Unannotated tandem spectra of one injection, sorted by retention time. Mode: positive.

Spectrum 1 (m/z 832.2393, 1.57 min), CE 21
[112.8956,38],[113.0611,5],[114.8931,25],[167.0560,6],
[203.0856,34],[221.0844,16],[225.0426,9],[239.0952,6],
[281.0515,9],[285.0107,6],[299.0621,16],[310.1839,6],
[355.0695,59],[689.1235,6],[832.2410,100]

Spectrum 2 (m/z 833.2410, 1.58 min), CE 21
[112.8959,26],[114.8932,12],[152.1965,8],[186.9144,7],
[218.8096,7],[281.0514,13],[299.0614,12],[355.0699,31],
[356.0713,24],[437.2310,7],[494.1035,7],[595.6908,7],
[638.1973,7],[833.2410,100]

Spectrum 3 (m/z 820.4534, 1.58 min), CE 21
[112.8957,100],[114.8926,43],[115.0251,23],[151.8078,22],
[277.8728,23],[383.8931,22],[638.6996,22],[714.4438,32],
[760.5392,22]

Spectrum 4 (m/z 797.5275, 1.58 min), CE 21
[112.8960,100],[203.0850,70],[226.0770,37],[258.8271,43],
[343.1032,40],[617.6850,39],[742.4547,50],[744.4542,43]

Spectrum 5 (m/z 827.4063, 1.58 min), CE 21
[96.0597,13],[101.0838,14],[103.9960,13],[107.8468,14],
[112.8957,66],[149.0548,15],[202.0778,100],[203.0828,26],
[219.2054,13],[242.9171,13],[265.0195,14],[423.3554,13],
[524.7772,14],[632.6484,13],[774.4018,43]

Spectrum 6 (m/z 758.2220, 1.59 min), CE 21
[82.0736,2],[112.8954,7],[149.0448,7],[154.8667,2],
[167.0556,6],[221.0842,6],[225.0424,5],[239.0949,8],
[281.0511,9],[288.7729,2],[299.0612,34],[341.0173,3],
[344.9755,4],[355.0694,11],[359.0287,14],[415.0365,10],
[429.0866,14],[503.1088,13],[758.2208,100]

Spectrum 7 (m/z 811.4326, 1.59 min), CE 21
[112.8958,92],[206.1252,27],[397.8655,30],[564.4684,29],
[693.3812,26],[756.4295,56],[758.4287,100]

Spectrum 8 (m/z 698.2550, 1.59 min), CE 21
[96.9220,19],[112.8958,62],[114.8931,30],[149.0452,20],
[204.9366,13],[221.0841,34],[225.0443,16],[239.0949,29],
[248.1584,14],[281.2970,14],[282.1720,14],[295.1038,30],
[299.0634,16],[369.1229,26],[383.2881,19],[406.2432,14],
[458.3756,15],[501.1140,14],[582.5561,42],[602.3344,16],
[698.2543,100]

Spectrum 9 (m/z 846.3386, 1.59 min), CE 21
[97.9470,9],[112.8958,66],[114.8934,26],[133.1367,8],
[174.0558,8],[180.9797,8],[202.0780,64],[203.0837,12],
[218.0211,8],[288.7707,8],[304.7428,14],[337.0687,9],
[420.6620,10],[422.6564,12],[632.2361,10],[710.1003,10],
[788.3930,8],[833.5449,8],[846.3384,100]

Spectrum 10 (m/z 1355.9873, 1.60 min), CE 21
[162.0262,9],[723.4275,11],[812.3967,12],[814.3914,24],
[830.3648,13],[1121.9144,10],[1355.9840,100]

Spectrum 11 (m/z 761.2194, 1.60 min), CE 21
[184.0736,16],[216.9658,7],[299.0627,13],[300.0631,7],
[301.0585,13],[302.0591,7],[545.9741,6],[761.2205,100]

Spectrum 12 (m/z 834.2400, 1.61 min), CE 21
[112.8959,47],[114.8933,27],[117.1082,7],[141.1192,9],
[150.8457,8],[199.0418,7],[202.0867,7],[221.0837,9],
[245.1742,6],[288.7701,7],[304.9049,8],[355.0708,28],
[356.0718,17],[357.0692,12],[434.0391,7],[547.9109,7],
[578.9094,8],[834.2397,100]

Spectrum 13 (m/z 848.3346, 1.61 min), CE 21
[105.0209,9],[107.8554,8],[112.8954,60],[114.8929,36],
[203.0860,11],[227.1335,9],[322.6776,10],[334.9246,9],
[376.0496,9],[848.3350,100]

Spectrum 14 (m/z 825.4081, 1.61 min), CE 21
[112.8958,100],[113.1459,32],[114.8929,37],[126.1310,30],
[243.2698,28],[290.9456,30],[293.2040,30],[347.6896,34],
[401.7512,32],[770.4080,40],[772.4056,100]

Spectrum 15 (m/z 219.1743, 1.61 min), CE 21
[53.8971,5],[82.8911,4],[177.0915,5],[202.1069,5],
[219.1743,100]

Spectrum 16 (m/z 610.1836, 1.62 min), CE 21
[76.0713,7],[103.8674,7],[112.8954,19],[175.9533,8],
[195.8792,9],[221.0842,15],[224.8730,7],[239.0951,15],
[324.0399,8],[343.2993,9],[355.0693,74],[357.2685,8],
[435.0600,9],[462.8888,9],[497.2215,9],[610.1843,100]

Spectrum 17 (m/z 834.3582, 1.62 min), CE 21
[93.8739,12],[112.8958,59],[114.8933,50],[149.0453,17],
[158.1153,13],[288.7678,17],[290.7669,17],[355.0701,62],
[356.0694,17],[357.0672,33],[417.0349,16],[479.7338,13],
[552.2319,14],[598.1973,15],[729.8312,13],[834.3576,100]

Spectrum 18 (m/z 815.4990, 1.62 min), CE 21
[112.8958,39],[114.8931,23],[132.0832,12],[203.0851,100],
[290.1212,13],[366.8070,13],[762.4296,16]

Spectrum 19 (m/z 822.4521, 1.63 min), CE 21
[99.0227,15],[112.8957,56],[114.8931,15],[203.0855,100],
[521.8698,14],[628.5988,13],[758.2277,12]

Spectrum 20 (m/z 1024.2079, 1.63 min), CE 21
[112.8957,100],[114.8931,42],[143.0464,20],[324.7686,21],
[459.4157,22],[534.6514,20],[543.1381,20],[610.9942,24],
[832.3641,37],[834.3586,26],[850.3378,23],[976.3093,22],
[1024.2107,35]

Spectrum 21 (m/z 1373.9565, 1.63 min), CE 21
[271.0679,10],[333.8782,13],[431.9126,11],[726.6096,12],
[830.3661,19],[832.3582,17],[846.3410,11],[1172.0676,12],
[1179.9865,10],[1373.9601,100]

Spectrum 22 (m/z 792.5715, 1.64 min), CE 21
[112.8957,100],[114.8930,50],[233.0912,36],[239.2982,37],
[261.2022,37],[395.6723,33],[400.7057,31],[662.0918,42],
[698.2044,35]

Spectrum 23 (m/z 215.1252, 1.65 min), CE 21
[104.0043,1],[133.1597,2],[167.8281,2],[201.0249,2],
[203.0217,2],[215.1254,100]

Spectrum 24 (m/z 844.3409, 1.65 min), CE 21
[112.8956,70],[114.8933,13],[136.1414,8],[140.8604,9],
[308.0282,8],[329.9171,8],[347.0560,8],[420.6569,13],
[657.1349,8],[844.3419,100]

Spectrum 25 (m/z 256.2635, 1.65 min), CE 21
[75.8916,1],[79.9353,1],[80.9480,5],[138.9069,1],
[194.0094,7],[198.8628,1],[207.9570,1],[256.2635,100]

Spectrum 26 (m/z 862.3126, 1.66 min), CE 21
[112.8959,62],[114.8933,45],[136.8219,10],[179.1186,10],
[199.7858,12],[358.2576,12],[473.6985,10],[504.4655,13],
[566.9812,13],[591.9113,11],[862.3128,100]

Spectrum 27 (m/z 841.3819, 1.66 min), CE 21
[112.8959,100],[114.8931,44],[164.8801,31],[291.9896,33],
[316.7712,32],[788.3777,61]

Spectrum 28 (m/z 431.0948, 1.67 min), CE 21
[60.0236,2],[83.0082,2],[98.9841,2],[181.0647,4],
[221.9940,2],[274.0986,20],[298.7587,2],[431.0944,100]

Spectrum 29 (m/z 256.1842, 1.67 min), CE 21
[67.0679,2],[80.9479,8],[82.9448,3],[100.0946,2],
[193.9994,2],[194.0090,10],[198.8623,2],[201.1365,2],
[256.1841,100]

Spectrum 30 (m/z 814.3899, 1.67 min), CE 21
[111.8467,8],[112.8957,58],[114.8928,19],[325.8784,8],
[500.6837,9],[561.2264,12],[779.6386,10],[814.3923,100]

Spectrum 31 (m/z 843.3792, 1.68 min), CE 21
[112.8958,100],[112.9615,23],[130.1119,21],[131.8977,22],
[222.1068,23],[387.0786,21],[790.3743,29]

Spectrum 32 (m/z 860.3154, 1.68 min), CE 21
[112.8957,100],[114.8933,20],[117.9547,12],[157.1181,11],
[159.8671,12],[162.2030,12],[191.9905,11],[203.0854,64],
[205.7937,13],[249.1440,12],[286.7712,14],[302.7452,12],
[367.8467,13],[465.7488,15],[727.3321,15],[844.8694,13],
[860.3145,71]

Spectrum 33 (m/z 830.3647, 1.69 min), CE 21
[112.8957,65],[114.8930,19],[115.8791,6],[202.0899,9],
[228.8126,7],[272.7025,7],[286.7711,8],[404.6870,7],
[406.6820,12],[475.3183,6],[493.0606,7],[666.8177,7],
[830.3623,100]

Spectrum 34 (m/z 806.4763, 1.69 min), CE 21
[112.8959,100],[114.8935,31],[250.9918,30],[304.0772,28],
[747.7604,35]

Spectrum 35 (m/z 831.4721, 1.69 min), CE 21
[88.9230,23],[112.8957,72],[114.8931,58],[221.0847,36],
[299.0617,35],[319.8162,24],[355.0703,100],[510.2612,24]

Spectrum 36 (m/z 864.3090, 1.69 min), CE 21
[112.8957,64],[114.8932,36],[244.7876,11],[318.2940,10],
[342.9299,11],[422.6576,12],[520.7236,10],[864.3109,100]

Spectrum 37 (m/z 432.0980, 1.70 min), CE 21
[68.0951,6],[203.0853,32],[274.0987,9],[275.1017,17],
[367.8697,6],[432.0977,100]

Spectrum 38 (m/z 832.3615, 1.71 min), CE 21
[112.8957,54],[114.8933,23],[193.9081,7],[206.8373,8],
[221.0846,18],[239.0947,8],[281.0512,13],[299.0621,27],
[355.0700,83],[359.0278,9],[415.0356,16],[429.0887,11],
[637.7940,7],[711.8470,7],[832.3610,100]

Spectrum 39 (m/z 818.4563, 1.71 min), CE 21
[112.8953,100],[114.8927,25],[172.2127,24],[712.4454,28]

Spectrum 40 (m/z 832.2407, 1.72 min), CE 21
[112.8956,26],[114.8931,14],[149.9912,5],[200.1946,5],
[210.8063,6],[221.0850,9],[223.9099,6],[238.8594,6],
[239.0948,12],[281.0522,8],[285.0097,5],[299.0616,20],
[341.0198,7],[355.0700,63],[369.3423,6],[406.6817,7],
[415.0369,13],[429.0905,7],[489.1363,6],[526.5189,6],
[544.4632,6],[573.7441,6],[676.9205,6],[832.2412,100]

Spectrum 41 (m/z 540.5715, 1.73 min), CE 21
[87.1211,39],[112.8958,100],[114.8927,51],[391.9099,38]

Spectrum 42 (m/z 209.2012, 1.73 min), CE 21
[58.9550,2],[149.0234,3],[151.1127,2],[177.0549,3],
[191.0694,2],[203.0856,3],[209.2013,100]

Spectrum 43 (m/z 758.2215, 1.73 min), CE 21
[112.8958,6],[114.9519,2],[149.0450,8],[221.0844,10],
[225.0429,3],[239.0948,4],[281.0517,17],[283.7554,2],
[299.0615,27],[341.0178,7],[341.2582,3],[355.0701,14],
[359.0288,14],[415.0371,16],[429.0883,13],[439.4092,2],
[464.2072,3],[503.1063,11],[691.2667,3],[754.3874,3],
[758.2214,100]

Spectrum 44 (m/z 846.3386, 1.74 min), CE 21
[112.8955,62],[114.8931,22],[286.7736,6],[315.8799,7],
[330.1333,6],[420.6628,11],[422.6552,8],[448.7953,7],
[461.0087,7],[488.8731,8],[598.5299,7],[691.9495,8],
[730.4227,8],[846.3384,100]

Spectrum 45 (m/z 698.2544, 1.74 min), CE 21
[92.1116,19],[112.8958,85],[114.8932,22],[122.9129,19],
[149.0452,18],[188.8283,19],[221.0847,62],[239.0947,51],
[241.9971,19],[281.8785,18],[295.1045,32],[299.6884,19],
[318.9049,22],[369.1223,53],[698.2568,100]

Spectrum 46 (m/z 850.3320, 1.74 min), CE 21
[112.8959,62],[114.8933,30],[167.7898,13],[354.9756,10],
[509.1573,11],[700.3916,10],[850.3355,100]

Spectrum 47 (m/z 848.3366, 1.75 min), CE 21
[112.8959,49],[114.8926,16],[132.8561,7],[252.1949,8],
[304.7424,13],[342.8375,7],[435.9774,7],[702.6813,8],
[786.6381,7],[848.3342,100]

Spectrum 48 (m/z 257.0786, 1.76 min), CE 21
[62.9337,20],[63.0725,23],[80.9480,100],[82.9449,28],
[143.1113,25],[218.2480,28],[229.8977,26],[257.0791,84]

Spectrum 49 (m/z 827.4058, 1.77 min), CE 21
[90.0656,13],[103.8597,13],[112.8958,43],[114.8928,18],
[203.0856,100],[261.2024,13],[273.1557,15],[318.7497,16],
[490.9073,15],[772.4079,24],[774.3962,21],[807.1613,17]

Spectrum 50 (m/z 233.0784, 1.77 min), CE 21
[96.9217,7],[127.9680,3],[132.9147,3],[173.1891,3],
[180.9268,4],[189.0055,5],[219.0152,18],[233.0785,100]

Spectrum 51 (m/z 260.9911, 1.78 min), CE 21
[56.0662,100],[96.8552,87],[118.1459,97],[153.1129,96]

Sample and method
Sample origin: Homo sapiens; human cytomegalovirus
MS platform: Thermo Orbitrap Exploris 240
Strain: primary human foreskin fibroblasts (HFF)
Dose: 100 ug/mL
Material: cultured primary fibroblast cells
Time: 72 hours post infection
Treatment: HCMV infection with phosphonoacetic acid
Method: positive mode, reversed phase C18
Title: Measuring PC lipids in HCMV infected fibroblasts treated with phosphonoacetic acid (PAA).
